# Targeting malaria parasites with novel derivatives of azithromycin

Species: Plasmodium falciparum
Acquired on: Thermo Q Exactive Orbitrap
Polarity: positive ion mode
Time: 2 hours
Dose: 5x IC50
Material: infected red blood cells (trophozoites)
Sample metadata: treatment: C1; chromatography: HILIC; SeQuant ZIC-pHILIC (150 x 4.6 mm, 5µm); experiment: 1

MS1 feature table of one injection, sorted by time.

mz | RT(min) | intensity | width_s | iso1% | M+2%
340.315 | 12.43 | 3.9e4 | 20 | - | -
1095.248 | 12.43 | 3.6e4 | 7 | - | -
453.409 | 12.44 | 5.7e4 | 96 | - | -
340.340 | 12.44 | 5.6e4 | 16 | - | -
466.844 | 12.44 | 5.2e4 | 13 | - | -
1000.275 | 12.44 | 3.8e4 | 13 | - | -
215.129 | 12.44 | 3.0e4 | 31 | - | -
453.428 | 12.44 | 2.9e4 | 9 | - | -
464.836 | 12.44 | 2.9e4 | 8 | - | -
622.857 | 12.44 | 2.5e4 | 14 | - | -
332.075 | 12.46 | 6.9e4 | 13 | - | -
218.112 | 12.46 | 6.7e4 | 17 | - | -
1209.733 | 12.46 | 6.0e4 | 5 | - | -
976.103 | 12.46 | 3.6e4 | 5 | - | -
322.187 | 12.46 | 3.4e4 | 8 | - | -
705.838 | 12.47 | 1.6e5 | 145 | - | -
590.856 | 12.47 | 1.1e5 | 89 | - | -
948.765 | 12.47 | 6.0e4 | 9 | - | -
506.224 | 12.47 | 4.5e4 | 9 | - | -
748.330 | 12.47 | 4.1e4 | 8 | 70 | -
357.282 | 12.47 | 4.1e4 | 11 | - | -
405.198 | 12.47 | 3.7e4 | 8 | - | -
224.100 | 12.47 | 3.3e4 | 14 | - | -
212.016 | 12.47 | 3.1e4 | 4 | - | -
243.109 | 12.49 | 1.2e5 | 20 | - | -
601.847 | 12.49 | 1.1e5 | 30 | - | -
696.818 | 12.49 | 6.9e4 | 6 | - | -
462.350 | 12.49 | 4.9e4 | 10 | - | -
393.864 | 12.51 | 6.4e4 | 11 | - | -
1083.755 | 12.51 | 5.8e4 | 41 | - | -
88.076 | 12.51 | 3.8e4 | 13 | - | -
636.793 | 12.51 | 3.8e4 | 12 | - | -
759.819 | 12.51 | 3.5e4 | 5 | - | -
1167.736 | 12.51 | 3.3e4 | 18 | - | -
843.303 | 12.52 | 5.5e4 | 23 | - | -
790.820 | 12.52 | 4.3e4 | 11 | - | -
1179.729 | 12.52 | 4.2e4 | 12 | - | -
1108.738 | 12.52 | 3.8e4 | 6 | - | -
940.779 | 12.52 | 3.5e4 | 12 | - | -
728.320 | 12.52 | 2.9e4 | 10 | - | -
1000.777 | 12.52 | 2.7e4 | 6 | - | -
782.775 | 12.52 | 2.7e4 | 24 | - | -
422.891 | 12.52 | 2.5e4 | 15 | - | -
256.081 | 12.54 | 6.6e4 | 13 | - | -
612.836 | 12.54 | 6.1e4 | 12 | - | -
832.313 | 12.54 | 4.6e4 | 18 | - | -
528.856 | 12.54 | 4.3e4 | 19 | - | -
301.151 | 12.54 | 4.1e4 | 10 | - | -
633.262 | 12.55 | 1.1e5 | 17 | 33 | -
328.126 | 12.55 | 5.9e4 | 11 | - | -
195.065 | 12.55 | 5.2e4 | 10 | - | -
1011.767 | 12.55 | 3.5e4 | 6 | - | -
187.144 | 12.55 | 2.8e4 | 37 | - | -
643.838 | 12.57 | 1.5e5 | 19 | 9 | -
801.312 | 12.57 | 4.6e4 | 32 | - | -
675.338 | 12.57 | 4.5e4 | 9 | - | -
682.518 | 12.57 | 4.2e4 | 10 | - | -
302.565 | 12.57 | 4.1e4 | 13 | - | -
235.118 | 12.57 | 3.8e4 | 10 | - | -
874.805 | 12.57 | 3.7e4 | 15 | - | -
1231.706 | 12.57 | 3.5e4 | 5 | - | -
208.939 | 12.57 | 3.1e4 | 8 | - | -
344.090 | 12.59 | 1.1e5 | 13 | - | -
937.775 | 12.59 | 8.3e4 | 27 | - | -
262.128 | 12.59 | 6.8e4 | 12 | - | -
676.810 | 12.59 | 5.9e4 | 14 | - | -
1158.722 | 12.59 | 4.0e4 | 12 | - | -
245.186 | 12.60 | 1.4e5 | 86 | - | -
633.348 | 12.60 | 3.2e4 | 16 | - | -
131.118 | 12.60 | 2.9e4 | 57 | - | -
313.143 | 12.60 | 2.5e4 | 15 | - | -
212.128 | 12.62 | 1.1e5 | 17 | - | -
1041.767 | 12.62 | 7.1e4 | 29 | - | -
173.081 | 12.62 | 4.3e4 | 7 | - | -
581.837 | 12.62 | 4.1e4 | 12 | - | -
231.123 | 12.62 | 3.4e4 | 33 | - | -
205.086 | 12.62 | 2.9e4 | 17 | - | -
212.139 | 12.62 | 2.6e4 | 11 | - | -
1074.738 | 12.64 | 4.8e4 | 7 | - | -
391.182 | 12.64 | 3.4e4 | 7 | - | -
324.564 | 12.65 | 4.4e4 | 8 | - | -
332.258 | 12.65 | 3.9e4 | 9 | - | -
231.185 | 12.65 | 3.6e4 | 16 | - | -
497.856 | 12.65 | 3.5e4 | 14 | - | -
252.144 | 12.65 | 3.2e4 | 6 | - | -
227.156 | 12.65 | 2.9e4 | 10 | - | -
537.874 | 12.67 | 1.1e5 | 57 | - | -
811.802 | 12.67 | 7.9e4 | 10 | - | -
440.262 | 12.67 | 7.7e4 | 16 | - | -
215.094 | 12.67 | 6.7e4 | 19 | - | -
173.128 | 12.67 | 3.6e4 | 10 | - | -
293.136 | 12.67 | 3.6e4 | 13 | - | -
212.061 | 12.68 | 5.9e4 | 9 | - | -
227.114 | 12.68 | 3.7e4 | 4 | - | -
398.884 | 12.68 | 3.2e4 | 19 | - | -
277.082 | 12.70 | 8.9e4 | 14 | - | -
183.065 | 12.70 | 4.6e4 | 6 | - | -
464.836 | 12.70 | 3.6e4 | 10 | - | -
433.883 | 12.70 | 3.2e4 | 15 | - | -
160.133 | 12.70 | 2.7e4 | 13 | - | -
770.310 | 12.70 | 2.5e4 | 14 | - | -
220.634 | 12.72 | 8.6e4 | 19 | - | -
162.112 | 12.72 | 7.0e4 | 15 | - | -
599.400 | 12.72 | 4.1e4 | 5 | - | -
248.026 | 12.72 | 3.2e4 | 5 | - | -
686.327 | 12.73 | 3.6e4 | 6 | - | -
146.117 | 12.73 | 3.4e4 | 16 | - | -
927.786 | 12.73 | 3.3e4 | 10 | - | -
277.179 | 12.73 | 3.2e4 | 40 | - | -
128.958 | 12.73 | 2.5e4 | 13 | - | -
245.132 | 12.75 | 6.3e4 | 12 | - | -
136.076 | 12.75 | 6.3e4 | 13 | - | -
162.076 | 12.75 | 3.9e4 | 10 | - | -
623.829 | 12.75 | 3.1e4 | 13 | - | -
474.104 | 12.76 | 7.7e4 | 13 | - | -
172.170 | 12.76 | 7.6e4 | 46 | - | -
453.892 | 12.76 | 3.9e4 | 18 | - | -
695.850 | 12.76 | 3.5e4 | 8 | - | -
392.287 | 12.76 | 3.4e4 | 17 | - | -
247.057 | 12.76 | 3.2e4 | 9 | - | -
760.791 | 12.76 | 3.1e4 | 9 | - | -
204.063 | 12.78 | 1.5e5 | 16 | - | -
165.055 | 12.78 | 1.2e5 | 19 | - | -
370.172 | 12.78 | 7.0e4 | 18 | - | -
170.140 | 12.78 | 2.9e4 | 13 | - | -
106.086 | 12.78 | 2.7e4 | 13 | - | -
174.112 | 12.78 | 2.5e4 | 18 | - | -
672.342 | 12.80 | 3.9e4 | 11 | 73 | -
302.899 | 12.80 | 3.3e4 | 30 | - | -
759.821 | 12.80 | 3.1e4 | 11 | - | -
116.107 | 12.80 | 2.7e4 | 10 | - | -
464.334 | 12.81 | 5.8e4 | 14 | - | -
539.847 | 12.81 | 4.0e4 | 11 | - | -
340.294 | 12.83 | 4.2e4 | 13 | - | -
151.096 | 12.83 | 3.8e4 | 8 | - | -
186.124 | 12.85 | 5.1e4 | 17 | - | -
212.017 | 12.85 | 3.0e4 | 24 | - | -
183.085 | 12.86 | 8.8e4 | 18 | - | -
148.097 | 12.86 | 2.8e4 | 14 | - | -
275.135 | 12.88 | 1.8e5 | 17 | - | -
622.356 | 12.88 | 6.7e4 | 8 | - | -
475.873 | 12.88 | 5.8e4 | 6 | - | -
958.283 | 12.88 | 4.3e4 | 8 | - | -
212.177 | 12.88 | 3.9e4 | 17 | - | -
285.241 | 12.88 | 3.9e4 | 17 | - | -
250.188 | 12.88 | 3.7e4 | 16 | - | -
241.154 | 12.88 | 3.6e4 | 6 | - | -
675.338 | 12.88 | 3.6e4 | 10 | - | -
508.847 | 12.89 | 8.5e4 | 12 | - | -
990.756 | 12.89 | 6.2e4 | 18 | - | -
1000.276 | 12.89 | 4.9e4 | 7 | - | -
85.064 | 12.89 | 4.0e4 | 31 | - | -
212.122 | 12.89 | 3.4e4 | 9 | - | -
389.178 | 12.89 | 3.4e4 | 4 | - | -
340.314 | 12.89 | 3.1e4 | 6 | - | -
302.565 | 12.91 | 5.3e4 | 8 | - | -
599.401 | 12.91 | 3.6e4 | 7 | - | -
728.321 | 12.91 | 3.5e4 | 11 | - | -
245.113 | 12.91 | 3.5e4 | 12 | - | -
790.821 | 12.91 | 3.2e4 | 10 | - | -
213.177 | 12.91 | 2.9e4 | 16 | - | -
234.108 | 12.93 | 1.1e5 | 21 | - | -
318.130 | 12.93 | 3.8e4 | 10 | - | -
1032.758 | 12.93 | 3.7e4 | 10 | - | -
332.258 | 12.93 | 3.3e4 | 14 | - | -
682.519 | 12.93 | 3.3e4 | 13 | - | -
340.204 | 12.93 | 3.2e4 | 6 | - | -
212.078 | 12.94 | 6.8e4 | 17 | - | -
130.123 | 12.94 | 3.0e4 | 25 | - | -
212.013 | 12.94 | 3.0e4 | 32 | - | -
365.206 | 12.94 | 2.7e4 | 7 | - | -
407.110 | 12.96 | 9.3e4 | 15 | - | -
614.812 | 12.96 | 4.4e4 | 7 | - | -
801.813 | 12.96 | 4.2e4 | 8 | - | -
300.204 | 12.98 | 6.4e4 | 27 | - | -
1178.732 | 12.98 | 5.0e4 | 9 | - | -
717.330 | 12.98 | 4.0e4 | 19 | 90 | -
596.218 | 12.99 | 9.0e4 | 12 | 25 | -
136.062 | 12.99 | 8.5e4 | 17 | - | -
134.027 | 12.99 | 6.6e4 | 16 | - | -
161.096 | 12.99 | 6.6e4 | 53 | - | -
340.294 | 12.99 | 4.9e4 | 25 | - | -
1011.269 | 12.99 | 4.8e4 | 12 | - | -
948.109 | 12.99 | 4.4e4 | 7 | - | -
312.217 | 12.99 | 3.9e4 | 19 | - | -
308.568 | 12.99 | 3.8e4 | 9 | - | -
340.095 | 12.99 | 3.0e4 | 24 | - | -
193.068 | 13.01 | 6.8e4 | 7 | - | -
128.070 | 13.01 | 3.9e4 | 4 | - | -
217.180 | 13.01 | 3.4e4 | 14 | - | -
498.402 | 13.01 | 3.3e4 | 14 | - | -
303.167 | 13.02 | 4.3e4 | 9 | - | -
114.055 | 13.04 | 4.4e4 | 7 | - | -
633.348 | 13.04 | 4.2e4 | 12 | - | -
327.008 | 13.04 | 4.1e4 | 4 | - | -
464.334 | 13.04 | 3.5e4 | 13 | - | -
592.802 | 13.06 | 5.4e4 | 16 | - | -
160.097 | 13.06 | 3.7e4 | 7 | - | -
1125.745 | 13.06 | 3.7e4 | 10 | - | -
759.822 | 13.06 | 3.4e4 | 10 | - | -
204.098 | 13.07 | 5.2e4 | 11 | - | -
236.073 | 13.09 | 5.6e4 | 17 | - | -
1105.736 | 13.09 | 5.4e4 | 16 | - | -
223.634 | 13.11 | 8.8e4 | 18 | - | -
481.245 | 13.11 | 4.6e4 | 12 | - | -
580.367 | 13.11 | 3.5e4 | 6 | - | -
130.966 | 13.11 | 3.4e4 | 24 | - | -
132.065 | 13.11 | 3.2e4 | 16 | - | -
453.258 | 13.11 | 3.1e4 | 7 | - | -
435.854 | 13.11 | 2.8e4 | 11 | - | -
231.185 | 13.11 | 2.5e4 | 39 | - | -
188.032 | 13.11 | 2.5e4 | 14 | - | -
579.865 | 13.12 | 1.3e5 | 63 | - | -
644.341 | 13.12 | 3.6e4 | 8 | - | -
406.131 | 13.14 | 1.4e5 | 16 | - | -
110.071 | 13.14 | 3.3e4 | 7 | - | -
100.112 | 13.15 | 8.9e4 | 22 | - | -
1189.718 | 13.15 | 3.8e4 | 7 | - | -
413.790 | 13.17 | 5.8e4 | 20 | - | -
958.286 | 13.17 | 3.8e4 | 9 | - | -
581.836 | 13.17 | 3.6e4 | 7 | - | -
1074.738 | 13.17 | 3.0e4 | 11 | - | -
738.391 | 13.17 | 2.8e4 | 15 | - | -
274.187 | 13.19 | 1.6e5 | 18 | - | -
384.150 | 13.19 | 8.7e4 | 15 | - | -
495.883 | 13.19 | 7.5e4 | 10 | - | -
239.127 | 13.19 | 5.3e4 | 16 | - | -
489.267 | 13.19 | 4.0e4 | 13 | - | -
407.135 | 13.19 | 3.6e4 | 4 | - | -
277.731 | 13.19 | 3.5e4 | 8 | - | -
185.042 | 13.20 | 4.4e4 | 7 | - | -
780.799 | 13.20 | 3.7e4 | 7 | - | -
178.071 | 13.22 | 3.3e4 | 5 | - | -
885.292 | 13.22 | 3.0e4 | 8 | - | -
718.084 | 13.23 | 3.9e4 | 11 | - | -
345.077 | 13.23 | 3.6e4 | 6 | - | -
304.248 | 13.23 | 2.9e4 | 11 | - | -
414.162 | 13.25 | 9.9e4 | 15 | - | -
217.155 | 13.27 | 3.7e4 | 20 | - | -
146.165 | 13.28 | 1.3e5 | 170 | - | -
340.315 | 13.28 | 4.2e4 | 14 | - | -
250.188 | 13.28 | 3.2e4 | 5 | - | -
259.113 | 13.28 | 2.9e4 | 10 | - | -
150.112 | 13.28 | 2.7e4 | 19 | - | -
190.071 | 13.28 | 2.7e4 | 31 | - | -
698.541 | 13.28 | 2.5e4 | 20 | - | -
340.190 | 13.30 | 6.1e4 | 5 | - | -
212.061 | 13.30 | 5.9e4 | 6 | - | -
203.053 | 13.32 | 1.7e5 | 21 | - | -
497.337 | 13.32 | 4.5e4 | 16 | - | -
358.893 | 13.32 | 4.3e4 | 8 | - | -
412.796 | 13.32 | 3.6e4 | 11 | - | -
738.622 | 13.32 | 3.4e4 | 20 | - | -
498.402 | 13.32 | 3.1e4 | 8 | - | -
270.119 | 13.33 | 1.7e5 | 19 | 11 | -
247.129 | 13.33 | 5.3e4 | 21 | - | -
165.055 | 13.33 | 4.4e4 | 5 | - | -
294.206 | 13.33 | 3.7e4 | 20 | - | -
180.087 | 13.33 | 3.7e4 | 8 | - | -
205.086 | 13.33 | 3.6e4 | 7 | - | -
212.175 | 13.33 | 3.6e4 | 7 | - | -
132.102 | 13.33 | 3.2e4 | 10 | - | -
453.292 | 13.35 | 5.1e4 | 21 | - | -
146.980 | 13.35 | 4.8e4 | 18 | - | -
717.415 | 13.35 | 4.4e4 | 15 | - | -
280.162 | 13.35 | 4.2e4 | 8 | - | -
198.097 | 13.35 | 3.3e4 | 12 | - | -
347.093 | 13.37 | 6.1e4 | 12 | - | -
132.077 | 13.37 | 3.7e4 | 7 | - | -
100.112 | 13.38 | 7.4e4 | 12 | - | -
162.076 | 13.38 | 5.1e4 | 24 | - | -
290.145 | 13.38 | 3.5e4 | 11 | - | -
340.203 | 13.38 | 3.4e4 | 5 | - | -
472.377 | 13.40 | 8.1e4 | 67 | - | -
717.750 | 13.40 | 4.6e4 | 14 | - | -
217.068 | 13.41 | 7.6e4 | 32 | - | -
177.087 | 13.41 | 3.5e4 | 12 | - | -
156.077 | 13.41 | 3.4e4 | 25 | - | -
880.417 | 13.43 | 6.0e4 | 4 | - | -
290.171 | 13.43 | 5.0e4 | 13 | - | -
441.201 | 13.45 | 8.3e4 | 10 | - | -
257.152 | 13.45 | 5.8e4 | 10 | - | -
559.998 | 13.45 | 3.8e4 | 4 | - | -
227.138 | 13.45 | 3.1e4 | 6 | - | -
244.202 | 13.45 | 3.1e4 | 17 | - | -
268.163 | 13.46 | 6.7e4 | 19 | - | -
414.016 | 13.46 | 5.7e4 | 9 | - | -
457.269 | 13.46 | 5.1e4 | 8 | - | -
252.095 | 13.46 | 3.9e4 | 12 | - | -
285.241 | 13.46 | 3.9e4 | 5 | - | -
785.444 | 13.48 | 5.6e4 | 3 | - | -
670.463 | 13.48 | 4.8e4 | 7 | - | -
659.471 | 13.48 | 4.7e4 | 6 | - | -
814.045 | 13.48 | 4.5e4 | 6 | - | -
533.500 | 13.48 | 4.4e4 | 5 | - | -
1044.005 | 13.48 | 4.3e4 | 6 | - | -
327.141 | 13.48 | 2.5e4 | 8 | - | -
370.052 | 13.49 | 1.6e5 | 14 | - | -
239.139 | 13.49 | 1.0e5 | 18 | - | -
712.453 | 13.49 | 8.1e4 | 6 | - | -
88.076 | 13.49 | 5.5e4 | 28 | - | -
754.446 | 13.49 | 4.9e4 | 7 | - | -
750.571 | 13.49 | 4.5e4 | 11 | - | -
628.472 | 13.49 | 4.1e4 | 10 | - | -
629.996 | 13.49 | 2.9e4 | 5 | - | -
200.176 | 13.51 | 1.3e5 | 21 | - | -
929.025 | 13.51 | 5.7e4 | 5 | - | -
147.113 | 13.51 | 5.3e4 | 4 | - | -
639.463 | 13.51 | 4.4e4 | 6 | - | -
234.133 | 13.53 | 1.6e5 | 233 | - | -
231.140 | 13.53 | 1.3e5 | 12 | - | -
876.044 | 13.53 | 1.3e5 | 11 | - | -
392.034 | 13.53 | 9.0e4 | 11 | - | -
730.061 | 13.53 | 6.9e4 | 9 | - | -
236.073 | 13.53 | 5.9e4 | 14 | - | -
616.175 | 13.53 | 5.5e4 | 6 | - | -
284.222 | 13.53 | 4.6e4 | 7 | - | -
193.095 | 13.53 | 4.5e4 | 6 | - | -
575.490 | 13.53 | 3.9e4 | 9 | - | -
180.616 | 13.53 | 3.0e4 | 11 | - | -
292.876 | 13.53 | 2.5e4 | 7 | - | -
483.254 | 13.54 | 2.1e5 | 9 | 21 | -
792.061 | 13.54 | 1.9e5 | 11 | - | -
235.080 | 13.54 | 1.3e5 | 21 | - | -
834.051 | 13.54 | 8.4e4 | 7 | - | -
960.023 | 13.54 | 7.3e4 | 9 | - | -
850.018 | 13.54 | 6.4e4 | 4 | - | -
792.563 | 13.54 | 6.2e4 | 7 | - | -
247.140 | 13.54 | 6.1e4 | 9 | - | -
226.180 | 13.54 | 5.8e4 | 11 | - | -
404.189 | 13.54 | 4.6e4 | 7 | - | -
313.114 | 13.54 | 4.4e4 | 7 | - | -
100.112 | 13.56 | 1.0e5 | 5 | - | -
750.069 | 13.56 | 8.9e4 | 11 | - | -
349.766 | 13.56 | 7.1e4 | 16 | - | -
250.118 | 13.56 | 6.6e4 | 20 | - | -
190.071 | 13.56 | 6.0e4 | 10 | - | -
518.247 | 13.56 | 3.4e4 | 13 | - | -
290.208 | 13.56 | 3.0e4 | 9 | - | -
424.247 | 13.56 | 3.0e4 | 8 | - | -
104.071 | 13.57 | 1.3e5 | 33 | - | -
384.149 | 13.57 | 1.0e5 | 7 | - | -
250.048 | 13.57 | 8.6e4 | 13 | - | -
124.059 | 13.57 | 6.4e4 | 14 | - | -
239.106 | 13.57 | 6.0e4 | 19 | - | -
922.120 | 13.59 | 1.2e5 | 9 | - | -
276.196 | 13.59 | 8.3e4 | 141 | - | -
90.055 | 13.59 | 2.8e4 | 21 | - | -
261.119 | 13.61 | 2.2e5 | 16 | - | -
738.058 | 13.61 | 1.4e5 | 12 | - | -
708.414 | 13.61 | 9.3e4 | 10 | - | -
383.215 | 13.61 | 8.1e4 | 7 | - | -
212.012 | 13.61 | 5.6e4 | 11 | - | -
540.230 | 13.61 | 5.0e4 | 5 | - | -
283.101 | 13.61 | 3.1e4 | 11 | - | -
320.091 | 13.61 | 2.8e4 | 11 | - | -
189.123 | 13.61 | 2.5e4 | 21 | - | -
1017.651 | 13.62 | 2.0e5 | 9 | 79 | -
936.445 | 13.62 | 1.9e5 | 9 | 45 | -
937.109 | 13.62 | 1.6e5 | 7 | - | -
212.074 | 13.62 | 1.5e5 | 40 | - | -
667.123 | 13.62 | 1.4e5 | 12 | - | -
136.056 | 13.62 | 9.3e4 | 13 | - | -
700.753 | 13.62 | 9.2e4 | 5 | 100 | -
955.764 | 13.62 | 8.3e4 | 6 | - | -
349.118 | 13.62 | 7.2e4 | 5 | - | -
1081.102 | 13.62 | 7.1e4 | 8 | - | -
1028.643 | 13.64 | 2.1e5 | 9 | 77 | -
97.029 | 13.64 | 2.1e5 | 13 | - | -
1184.791 | 13.64 | 8.6e4 | 5 | - | -
361.207 | 13.64 | 3.5e4 | 6 | - | -
702.496 | 13.64 | 3.2e4 | 11 | - | -
352.253 | 13.64 | 2.9e4 | 10 | - | -
413.177 | 13.64 | 2.8e4 | 11 | - | -
1165.139 | 13.65 | 1.2e5 | 8 | - | -
922.456 | 13.65 | 1.1e5 | 7 | - | -
1108.579 | 13.65 | 1.0e5 | 7 | - | -
1006.659 | 13.65 | 9.4e4 | 8 | 105 | -
956.428 | 13.65 | 8.8e4 | 10 | - | -
914.459 | 13.65 | 7.2e4 | 7 | 141 | -
569.193 | 13.65 | 7.1e4 | 10 | - | -
565.053 | 13.65 | 6.0e4 | 12 | - | -
936.777 | 13.67 | 2.0e5 | 10 | - | -
929.450 | 13.67 | 1.9e5 | 9 | - | -
1051.128 | 13.67 | 1.9e5 | 9 | - | -
921.789 | 13.67 | 1.4e5 | 9 | - | -
929.785 | 13.67 | 1.3e5 | 10 | - | -
1079.602 | 13.67 | 1.2e5 | 10 | 83 | -
370.110 | 13.67 | 1.1e5 | 13 | - | -
766.539 | 13.67 | 9.8e4 | 10 | - | -
529.062 | 13.67 | 8.7e4 | 5 | - | -
215.094 | 13.67 | 8.1e4 | 31 | - | -
100.112 | 13.67 | 7.9e4 | 6 | - | -
956.759 | 13.67 | 7.4e4 | 7 | - | -
654.269 | 13.67 | 7.1e4 | 10 | - | -
212.056 | 13.67 | 6.5e4 | 17 | - | -
212.175 | 13.67 | 6.3e4 | 9 | - | -
365.105 | 13.67 | 2.8e4 | 16 | - | -
279.159 | 13.68 | 1.8e5 | 566 | - | -
525.061 | 13.68 | 1.5e5 | 13 | - | -
